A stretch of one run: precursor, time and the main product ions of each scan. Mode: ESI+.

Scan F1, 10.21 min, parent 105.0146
(88.003, 32);(97.008, 36);(103.055, 100)

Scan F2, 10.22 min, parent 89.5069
(77.999, 7);(86.007, 5);(87.004, 100)

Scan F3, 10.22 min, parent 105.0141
(77.037, 44);(79.040, 40);(79.054, 100);(86.936, 25);(90.949, 32);(99.005, 30)

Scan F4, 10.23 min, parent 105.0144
(76.932, 39);(79.053, 100);(92.021, 43);(100.941, 35)

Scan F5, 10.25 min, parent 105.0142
(78.030, 79);(79.049, 82);(86.936, 61);(89.003, 89);(90.023, 100);(91.947, 50);(93.021, 71)

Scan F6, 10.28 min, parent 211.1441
(84.960, 15);(86.100, 7);(98.063, 5);(112.956, 5);(114.093, 17);(126.985, 4);(138.123, 4);(154.073, 7);(155.076, 4);(183.145, 9);(187.012, 4);(193.942, 4);(198.954, 5);(211.145, 100)

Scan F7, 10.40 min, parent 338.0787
(157.989, 12);(199.858, 11);(205.960, 12);(217.861, 10);(244.881, 13);(271.070, 13);(276.990, 16);(285.054, 19);(292.880, 19);(313.009, 10);(315.063, 100);(331.082, 11);(331.116, 21);(333.132, 10)

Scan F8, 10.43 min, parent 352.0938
(124.091, 10);(125.073, 12);(170.983, 11);(184.000, 9);(197.118, 13);(220.883, 14);(242.984, 13);(285.089, 41);(287.024, 20);(311.054, 17);(320.376, 9);(329.079, 100);(330.093, 20);(331.078, 11)

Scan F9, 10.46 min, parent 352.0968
(142.947, 8);(154.990, 8);(179.999, 11);(239.014, 8);(241.042, 8);(267.051, 11);(275.882, 9);(281.063, 14);(285.098, 18);(286.830, 8);(287.034, 10);(310.049, 8);(329.012, 9);(329.079, 100)

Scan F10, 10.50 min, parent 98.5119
(78.000, 29);(87.004, 100);(95.011, 4);(96.008, 48);(97.008, 14)

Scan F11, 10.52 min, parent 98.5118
(86.005, 17);(87.004, 100);(87.884, 8);(90.948, 17);(96.008, 71)

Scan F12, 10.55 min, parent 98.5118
(77.995, 5);(80.051, 7);(86.004, 8);(87.006, 84);(87.115, 7);(95.011, 5);(96.008, 100)

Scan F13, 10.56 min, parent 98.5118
(86.006, 12);(86.980, 9);(87.004, 68);(90.950, 8);(96.009, 100);(96.943, 4)

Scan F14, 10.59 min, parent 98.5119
(86.005, 5);(87.003, 100);(88.025, 8);(90.946, 7);(96.008, 53)

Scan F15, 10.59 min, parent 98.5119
(87.002, 42);(90.946, 9);(96.009, 100)

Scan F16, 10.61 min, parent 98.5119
(78.000, 5);(86.007, 5);(87.002, 71);(88.001, 5);(88.023, 6);(96.009, 100)

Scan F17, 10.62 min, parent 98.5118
(80.977, 5);(87.004, 78);(87.070, 5);(88.001, 6);(88.945, 5);(90.946, 12);(95.013, 19);(95.097, 7);(96.009, 100)

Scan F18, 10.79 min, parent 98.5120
(86.006, 10);(87.002, 16);(96.010, 100)

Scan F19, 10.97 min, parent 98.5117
(77.997, 28);(86.006, 12);(87.004, 100);(96.009, 81)

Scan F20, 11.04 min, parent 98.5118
(87.003, 100);(96.009, 44)

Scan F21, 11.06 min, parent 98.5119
(87.004, 100);(88.000, 12);(96.011, 40)

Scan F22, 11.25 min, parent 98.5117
(77.998, 7);(87.005, 64);(90.948, 5);(96.009, 100);(97.005, 8)

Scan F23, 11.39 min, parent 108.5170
(77.999, 21);(86.006, 31);(86.950, 9);(87.004, 100);(88.008, 15);(96.009, 42);(97.028, 8);(99.014, 7);(99.947, 9);(104.006, 5);(105.013, 4)

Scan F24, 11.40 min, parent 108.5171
(77.998, 10);(87.004, 100);(88.007, 6);(93.964, 7);(96.008, 73);(96.089, 10);(99.012, 8);(105.014, 24);(106.966, 5)

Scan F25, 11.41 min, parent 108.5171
(78.000, 6);(86.013, 6);(87.004, 87);(87.058, 5);(90.945, 5);(95.008, 7);(96.009, 100);(98.994, 6);(105.014, 14)

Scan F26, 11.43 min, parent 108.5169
(77.997, 6);(86.008, 4);(87.003, 96);(95.012, 6);(96.009, 100);(97.007, 8);(105.015, 42)

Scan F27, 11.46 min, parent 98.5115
(86.874, 7);(87.004, 100);(87.032, 8);(90.943, 8);(96.010, 83);(97.006, 6)

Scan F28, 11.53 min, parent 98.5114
(87.004, 53);(88.008, 15);(90.947, 7);(96.009, 100);(97.006, 11)

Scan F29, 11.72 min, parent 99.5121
(79.008, 26);(79.996, 21);(87.004, 42);(89.000, 42);(90.945, 34);(97.009, 100)

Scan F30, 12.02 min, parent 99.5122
(74.936, 8);(78.999, 16);(87.002, 4);(88.004, 40);(89.001, 11);(96.010, 5);(97.010, 100);(98.007, 16)

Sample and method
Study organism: Escherichia coli
Mass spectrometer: maXis 4G
Study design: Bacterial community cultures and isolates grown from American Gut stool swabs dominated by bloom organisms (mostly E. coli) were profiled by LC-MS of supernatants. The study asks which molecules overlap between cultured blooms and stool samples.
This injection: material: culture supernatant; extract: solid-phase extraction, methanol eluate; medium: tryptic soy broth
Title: AMG Bloom Attack
